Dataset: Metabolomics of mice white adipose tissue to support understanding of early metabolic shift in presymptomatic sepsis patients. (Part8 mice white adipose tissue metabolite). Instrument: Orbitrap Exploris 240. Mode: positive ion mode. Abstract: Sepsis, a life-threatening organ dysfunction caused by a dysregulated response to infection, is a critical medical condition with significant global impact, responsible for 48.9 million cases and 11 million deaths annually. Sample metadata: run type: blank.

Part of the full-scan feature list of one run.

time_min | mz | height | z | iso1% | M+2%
11.36 | 311.257 | 6.0e4 | - | - | -
11.37 | 790.588 | 1.6e5 | 1 | 41 | -
11.37 | 426.324 | 1.5e5 | - | - | -
11.37 | 158.962 | 7.7e4 | - | - | -
11.37 | 326.147 | 6.7e4 | - | - | -
11.37 | 269.174 | 6.2e4 | - | - | -
11.38 | 834.613 | 9.0e4 | - | - | -
11.38 | 422.311 | 7.1e4 | - | - | -
11.38 | 804.489 | 6.8e4 | - | - | -
11.38 | 483.409 | 6.4e4 | - | - | -
11.38 | 218.211 | 5.6e4 | - | - | -
11.39 | 404.311 | 1.1e5 | - | - | -
11.39 | 225.185 | 6.6e4 | - | - | -
11.40 | 746.562 | 2.6e5 | - | - | -
11.40 | 150.112 | 8.0e4 | - | - | -
11.40 | 503.799 | 7.9e4 | - | - | -
11.40 | 343.296 | 5.9e4 | - | - | -
11.40 | 177.956 | 5.9e4 | - | - | -
11.40 | 238.972 | 5.0e4 | - | - | -
11.41 | 481.817 | 7.9e4 | - | - | -
11.41 | 193.159 | 6.2e4 | - | - | -
11.41 | 348.311 | 5.2e4 | - | - | -
11.42 | 350.327 | 1.4e5 | - | - | -
11.42 | 716.437 | 6.7e4 | - | - | -
11.42 | 184.144 | 6.6e4 | - | - | -
11.42 | 744.454 | 6.5e4 | - | - | -
11.42 | 257.190 | 6.1e4 | - | - | -
11.42 | 174.992 | 5.9e4 | - | - | -
11.43 | 703.540 | 1.7e5 | - | - | -
11.43 | 521.829 | 7.9e4 | - | - | -
11.43 | 478.368 | 7.3e4 | - | - | -
11.43 | 135.102 | 6.6e4 | - | - | -
11.43 | 88.022 | 6.4e4 | - | - | -
11.44 | 289.274 | 2.0e5 | - | - | -
11.44 | 747.567 | 1.1e5 | - | - | -
11.44 | 521.773 | 7.6e4 | - | - | -
11.44 | 556.442 | 6.9e4 | - | - | -
11.44 | 184.133 | 6.3e4 | - | - | -
11.44 | 67.054 | 5.9e4 | - | - | -
11.44 | 514.789 | 5.7e4 | - | - | -
